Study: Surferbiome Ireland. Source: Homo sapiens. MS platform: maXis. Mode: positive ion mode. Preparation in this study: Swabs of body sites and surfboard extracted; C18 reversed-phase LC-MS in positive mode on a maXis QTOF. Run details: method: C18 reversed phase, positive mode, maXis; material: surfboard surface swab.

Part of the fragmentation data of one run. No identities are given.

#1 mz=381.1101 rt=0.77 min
341.1278  406
297.1554  426
253.9364  360
241.0379  400
225.1144  999
223.0953  380
211.0486  400
207.0578  366
197.1299  386
195.0673  426
183.0992  380
181.0819  426
170.9975  460
157.0809  400

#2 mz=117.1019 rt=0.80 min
117.1019  999
107.1408  17
101.0730  80
101.0570  52
100.9511  42
100.0732  147
93.0165  58
92.9973  78
89.0734  93
82.0094  20

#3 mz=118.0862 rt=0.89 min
118.0849  999
100.0781  106

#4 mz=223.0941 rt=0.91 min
223.0966  999
207.1648  398
207.1419  468
205.0871  390
199.0600  476
197.0765  445
192.1268  414
174.0939  406
160.0754  429
154.0740  468
147.0860  375
125.0570  445
111.0439  476
103.0368  367

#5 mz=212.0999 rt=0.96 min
171.0753  51
167.0687  51
153.0552  49
151.0395  84
150.0648  159
149.0846  78
149.0594  999
134.9693  47
123.0446  44
106.0358  74
105.0686  53
105.0335  465
89.0574  48
85.0231  44

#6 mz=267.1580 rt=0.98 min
267.1557  999
249.1501  395
249.0811  257
247.0305  229
245.0070  229
236.0576  241
207.0656  229
200.9660  312
191.1856  245
149.1010  233
148.1306  288
133.1000  225
125.0592  225
111.0800  221

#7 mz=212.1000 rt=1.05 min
195.1438  69
195.1226  67
161.0149  54
151.0620  47
151.0383  45
150.0617  316
149.0597  999
134.0655  49
125.0627  77
123.0776  52
107.9468  44
107.0448  75
106.0377  89
105.0337  340

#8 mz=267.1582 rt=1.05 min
267.1603  999
248.0533  285
243.0539  275
209.1117  340
205.1726  315
193.1008  285
190.9577  290
183.1043  275
177.0228  275
166.0018  275
159.0660  290
149.0550  300
117.0210  295
107.9509  300

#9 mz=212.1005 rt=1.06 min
195.1196  58
195.0655  42
153.0929  52
150.0628  106
149.0601  999
135.0788  41
105.0328  222

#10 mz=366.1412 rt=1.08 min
366.1380  999
334.9654  287
293.0062  227
281.1113  239
223.0899  247
209.1161  227
209.0759  223
207.0647  267
194.0854  366
190.0797  295
183.1016  737
166.0556  235
165.1194  235
130.8830  235

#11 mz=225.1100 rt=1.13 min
225.1068  999
218.0682  133
209.1579  147
199.0910  135
185.0840  133
183.0317  150
169.0843  135
159.9724  204
151.1092  133
149.0996  141
127.0745  131
108.0873  141
107.0880  262
101.0589  129

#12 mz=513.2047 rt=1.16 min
382.1484  154
361.2826  136
343.0760  182
339.1060  154
338.1073  313
337.1701  156
337.1049  999
317.1847  131
283.1280  174
283.0076  149
239.0695  197
233.0898  141
176.8827  194
171.0622  172

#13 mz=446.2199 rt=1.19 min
372.2535  563
289.1094  555
275.0814  572
261.1119  658
245.0256  538
235.0905  487
233.0758  931
225.1073  538
211.0626  598
206.1417  615
199.0936  538
165.0912  504
149.0600  845
132.1005  999

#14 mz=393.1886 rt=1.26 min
337.1737  154
287.0920  154
281.9619  149
243.1004  149
234.0791  408
233.0786  999
225.0568  157
199.0615  170
195.1184  159
183.1024  226
151.1054  203
149.0307  167
129.9931  200
101.0669  172

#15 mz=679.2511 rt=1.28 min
367.1485  60
366.1352  244
365.1356  999
338.1097  143
337.1726  50
337.1037  513
243.1001  107
230.8281  42

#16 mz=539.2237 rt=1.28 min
377.1099  91
366.1386  79
365.1321  135
357.2138  91
338.1085  240
337.1031  999
336.8054  98
333.0620  87
283.1472  94
237.0914  99
233.0744  88
226.1119  143
225.1091  317
223.0931  79

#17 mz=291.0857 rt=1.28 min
291.0863  784
275.1511  407
264.0317  476
237.0822  830
233.0857  645
207.0742  492
187.0336  453
169.0766  484
165.0531  722
141.0898  407
140.0437  415
139.0417  999
123.0433  784
93.9429  415

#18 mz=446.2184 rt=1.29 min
429.2872  413
315.1278  462
302.0305  455
261.1160  434
248.0848  427
245.0446  434
234.0839  930
233.0758  999
225.0719  455
222.1380  427
205.0361  427
146.0657  462
132.1032  882
86.0946  641

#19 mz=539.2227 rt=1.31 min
476.6678  109
407.9651  105
370.2740  107
366.1385  119
365.1356  124
338.1084  493
337.1056  999
337.0099  146
336.1929  93
323.1069  102
225.1093  599
225.0481  109
224.1038  95
189.0453  92

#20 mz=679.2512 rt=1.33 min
367.1454  44
366.1420  218
365.1361  999
338.1110  64
337.1039  582

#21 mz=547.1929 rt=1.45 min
384.1483  45
365.1371  53
339.1134  52
338.1071  208
337.1044  999
263.0182  42
245.9569  41
233.0761  178
229.0223  45

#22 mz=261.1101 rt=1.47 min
261.1126  999
245.1520  243
207.1535  253
203.0343  230
169.0327  233
167.1048  240
166.0583  246
162.0837  270
153.0912  219
151.0770  364
149.0963  236
143.1038  395
107.0873  233
101.0630  216

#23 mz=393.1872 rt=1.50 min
337.1116  83
323.0064  87
298.1117  90
237.1340  86
234.0818  86
233.0785  999
221.0696  76
195.1227  154
184.0981  82
183.1009  98
181.0857  144
180.1174  93
113.1379  74
111.0795  87

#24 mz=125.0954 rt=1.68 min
125.0963  999
107.0872  335
98.1032  241
97.0997  241
97.0625  288
93.0010  253

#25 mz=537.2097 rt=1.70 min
465.1412  106
365.1383  169
360.0215  113
338.1110  239
337.1042  999
309.1361  101
282.0685  91
281.0778  102
225.1096  213
225.0697  102
219.0554  87
185.0773  99
152.8845  94
141.0947  103

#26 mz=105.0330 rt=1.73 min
105.0326  999
84.9606  330

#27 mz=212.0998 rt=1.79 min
195.0641  71
193.0608  60
183.1015  61
150.0631  292
149.0597  999
148.9579  65
146.8450  57
146.0223  57
135.0471  63
107.0874  62
106.0361  182
105.0332  346
95.0830  59
93.0692  62

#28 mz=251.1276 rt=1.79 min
247.0524  704
217.1138  788
216.1116  732
216.0883  718
199.0993  732
189.0533  577
155.0750  605
151.0760  831
131.0832  999
123.0797  971
118.0857  760
95.0481  831
89.9384  619
87.0456  661

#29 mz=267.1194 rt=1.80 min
267.1205  999
265.1405  413
259.0583  399
249.1457  779
231.1239  441
221.0814  634
183.1015  641
157.0492  455
123.0423  386
121.1008  496
105.0339  523
101.0589  475
97.0625  475
86.0931  510

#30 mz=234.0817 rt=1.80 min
234.0821  999
219.0967  257
217.1046  723
212.0891  245
204.0819  330
199.0962  420
193.0758  229
188.1251  222
181.0924  249
170.0990  268
157.0890  253
155.0700  241
111.0795  218
80.9471  222

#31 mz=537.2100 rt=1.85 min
365.1393  75
339.1163  60
338.1069  209
337.1042  999
299.1459  60
226.1108  46
225.1081  128
205.1101  46
165.0863  43
118.0858  46

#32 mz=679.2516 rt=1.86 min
366.1387  153
365.1358  999
339.1077  44
338.1069  196
337.1060  419

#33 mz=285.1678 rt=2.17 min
285.1662  999
269.1333  509
267.1226  290
266.1105  298
231.1369  294
227.1429  310
209.1194  454
205.0842  286
191.1025  501
149.1024  278
135.0407  274
96.0448  274
91.0578  290
89.0572  302

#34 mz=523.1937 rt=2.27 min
347.1487  51
339.1074  143
338.1052  294
337.1046  999
323.1098  57
311.1262  70
297.1318  73
292.1287  46
281.1385  52
267.1209  75
251.1252  92
209.0774  85
179.1129  55
147.0786  45

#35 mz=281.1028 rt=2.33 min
281.0999  678
265.1458  665
265.1098  522
264.0904  440
263.0916  999
259.0205  513
245.0850  413
234.0981  399
221.0764  697
219.0655  445
217.1182  385
185.0825  408
176.0483  504
127.0393  610

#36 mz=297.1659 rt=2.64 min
297.1669  999
295.1504  127
281.1405  327
279.0885  166
261.1356  120
245.1208  174
237.1186  213
203.1004  171
191.1053  122
153.0911  174
149.0582  169
147.0450  229
129.0587  119
125.0629  205

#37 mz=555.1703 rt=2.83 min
343.1008  218
337.1013  324
326.1750  122
325.0896  132
311.1476  271
310.1734  128
309.1690  167
308.1561  132
281.1372  141
199.0639  263
182.0528  309
181.0488  999
177.0520  127
151.0411  202

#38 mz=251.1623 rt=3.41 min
251.1611  999
247.0898  92
221.1020  85
215.1379  110
179.1098  84
175.1068  103
175.0710  87
165.0555  80
157.0990  95
153.0862  87
149.1326  83
139.1159  89
137.1333  155
107.0810  83

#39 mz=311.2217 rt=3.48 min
311.2186  707
295.1903  999
293.2111  614
293.1764  848
277.1812  648
275.2025  950
219.1408  760
169.0849  692
163.1144  746
153.0915  604
133.1009  614
127.0737  614
107.0847  619
99.0443  682

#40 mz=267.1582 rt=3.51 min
267.1570  999
250.1020  95
249.1453  223
249.1130  97
191.1105  198
189.1272  120
187.0716  148
183.0977  103
173.1314  137
171.1163  139
142.0717  98
135.0779  176
111.0461  95
105.0870  90

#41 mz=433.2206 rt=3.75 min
433.2199  805
417.2123  999
415.2612  341
415.1967  578
398.2207  418
361.1771  449
308.1721  492
245.1374  719
213.1119  375
189.1266  393
173.0960  403
173.0585  480
147.0820  464
139.0753  353

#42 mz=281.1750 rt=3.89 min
263.1662  801
261.1131  710
223.0928  999
206.1275  578
204.1431  603
183.1022  578
175.1525  611
159.0823  578
155.1096  627
149.0937  586
141.0923  553
113.0618  570
107.0502  793
99.0407  917

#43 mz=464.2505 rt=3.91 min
447.2642  431
447.2410  578
445.2349  424
429.2674  383
429.2124  616
411.2068  418
245.1370  757
234.0797  488
227.1272  999
217.1381  338
167.1074  587
127.0746  472
125.0963  533
123.0753  354

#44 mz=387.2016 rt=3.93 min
387.1973  999
369.1898  234
367.2072  366
353.2010  271
352.2192  251
351.2132  375
335.2190  338
199.0959  427
175.0974  310
167.1032  240
163.1076  236
149.0578  228
99.0427  288
95.0849  238

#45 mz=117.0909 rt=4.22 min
111.9697  392
99.0448  999

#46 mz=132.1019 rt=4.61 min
132.1002  759
113.9622  127
86.0957  999

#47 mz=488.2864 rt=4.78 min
454.2585  395
453.3369  362
453.2536  472
302.2170  169
299.1424  197
297.1777  216
283.1535  172
261.1128  178
246.1416  167
245.1411  599
227.1272  999
209.1170  181
125.0938  212
107.0832  221

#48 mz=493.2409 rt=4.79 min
493.2399  999
491.2951  404
477.2754  197
476.2954  224
454.3347  217
315.1807  187
289.1300  154
251.1701  163
249.1129  214
210.1454  185
179.1371  176
169.0956  168
135.1149  209
107.0853  195

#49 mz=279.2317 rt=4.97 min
279.2345  999
249.1471  251
245.1191  241
180.1093  332
155.0874  241
151.0736  241
125.0575  276
123.0753  251
111.1150  238
109.0990  349
107.0823  265
106.0755  423
95.0825  405
93.0674  332

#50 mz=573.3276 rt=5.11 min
556.3141  287
555.3188  938
413.2173  720
385.2208  231
370.2290  253
369.2265  561
365.1392  308
337.1035  918
261.1102  999
245.1380  269
228.1321  220
227.1297  594
189.1137  279
171.1023  363

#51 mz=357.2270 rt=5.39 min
357.2272  823
355.2816  142
279.2292  220
265.2053  115
175.1001  260
163.0749  999
153.1250  111
150.0687  108
147.1144  185
139.0737  120
127.1069  118
111.0806  108
105.0330  216
99.0427  118

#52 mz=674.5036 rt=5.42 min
674.5045  999
657.4740  335
453.3340  281
415.2336  358
365.1350  414
337.2399  283
337.1068  348
291.2304  277
265.1022  403
227.1276  277
207.0658  271
175.1299  403
149.0564  352
117.0903  370

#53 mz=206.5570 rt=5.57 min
205.0133  174
197.0125  199
195.0479  856
191.2078  354
190.1017  292
187.1124  527
167.0922  254
164.9816  223
160.9948  273
158.1173  360
135.1172  304
123.0776  292
110.0512  329
105.0335  999

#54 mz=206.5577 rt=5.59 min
205.0191  408
198.0146  401
196.1152  556
195.0528  837
190.1292  429
181.0070  345
179.0094  457
165.1119  436
163.1535  415
160.9923  577
149.0988  443
107.0853  436
105.0327  999
95.0482  450

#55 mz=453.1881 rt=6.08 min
453.1879  999
451.3027  81
437.3408  143
419.2764  66
417.2577  39
399.2879  33
317.2169  33
295.0782  58
283.1751  34
249.1792  32
195.1354  41
154.1187  32
105.0341  32
99.1022  32

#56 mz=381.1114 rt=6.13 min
381.1115  999
379.1486  115
365.2943  84
345.2488  80
337.3059  82
277.2162  79
275.1251  83
237.1652  78
215.1227  88
195.1202  86
193.0846  104
165.1632  86
141.1281  78
125.1284  78

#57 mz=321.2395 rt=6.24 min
321.2396  999
319.2256  116
303.2291  168
281.2470  128
261.1708  77
240.0815  86
207.1132  80
179.1022  77
175.1492  87
154.1653  82
123.1326  97
111.0794  81
101.9340  81
97.1028  83

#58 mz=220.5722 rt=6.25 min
216.0297  448
215.0233  543
210.1480  408
209.0683  519
197.0095  735
177.1152  456
177.0941  464
173.1326  384
163.0751  719
123.1116  424
106.0365  607
105.0341  999
95.0829  376
93.0719  503

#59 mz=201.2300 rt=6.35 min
201.2296  999
183.1369  42
159.1806  42
145.1553  44
125.1204  70
117.1163  123
110.1340  48
103.0986  91
101.0793  158
97.1226  71
97.0884  50
89.0782  144
85.1190  61
83.1042  65

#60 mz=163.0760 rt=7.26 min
163.0782  999
117.9585  317
105.0525  308
105.0336  977
